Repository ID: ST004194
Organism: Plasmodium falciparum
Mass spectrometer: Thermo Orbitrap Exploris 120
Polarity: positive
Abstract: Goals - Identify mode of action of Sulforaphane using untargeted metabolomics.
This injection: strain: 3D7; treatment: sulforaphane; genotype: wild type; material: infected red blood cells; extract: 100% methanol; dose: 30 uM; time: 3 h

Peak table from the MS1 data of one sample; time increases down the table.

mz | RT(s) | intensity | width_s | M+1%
768.926 | 176 | 1.0e6 | 7 | -
632.583 | 176 | 8.7e5 | 4 | -
744.468 | 177 | 1.4e6 | 11 | -
720.121 | 177 | 1.1e6 | 6 | -
702.744 | 177 | 1.0e6 | 6 | -
689.736 | 177 | 9.9e5 | 11 | -
710.449 | 177 | 8.8e5 | 13 | -
684.524 | 177 | 5.0e5 | 9 | -
717.591 | 178 | 1.5e6 | 71 | -
698.442 | 178 | 1.3e6 | 10 | -
754.365 | 178 | 1.3e6 | 5 | -
675.760 | 180 | 1.0e6 | 6 | -
680.329 | 180 | 9.3e5 | 6 | -
648.410 | 180 | 9.0e5 | 9 | -
702.342 | 180 | 8.5e5 | 10 | -
678.507 | 180 | 8.2e5 | 19 | -
627.999 | 180 | 7.9e5 | 6 | -
632.765 | 180 | 7.4e5 | 6 | -
777.611 | 180 | 7.2e5 | 26 | -
81.842 | 180 | 5.7e5 | 22 | -
427.361 | 180 | 5.1e5 | 6 | -
90.179 | 180 | 4.4e5 | 20 | -
760.643 | 181 | 2.0e6 | 90 | -
78.176 | 181 | 2.0e6 | 69 | -
731.579 | 181 | 2.0e6 | 56 | -
654.515 | 181 | 1.7e6 | 29 | -
695.437 | 181 | 1.6e6 | 5 | -
760.513 | 181 | 1.4e6 | 12 | 59
184.073 | 181 | 1.4e6 | 73 | -
706.595 | 181 | 1.2e6 | 41 | -
628.399 | 181 | 9.5e5 | 5 | -
663.319 | 181 | 8.0e5 | 14 | -
711.347 | 181 | 7.4e5 | 5 | -
308.280 | 181 | 6.7e5 | 19 | -
729.591 | 183 | 1.7e6 | 56 | 52
685.233 | 183 | 1.2e6 | 14 | -
734.796 | 183 | 1.1e6 | 11 | -
729.567 | 183 | 2.0e6 | 10 | -
698.340 | 183 | 1.3e6 | 12 | -
705.222 | 183 | 1.1e6 | 12 | -
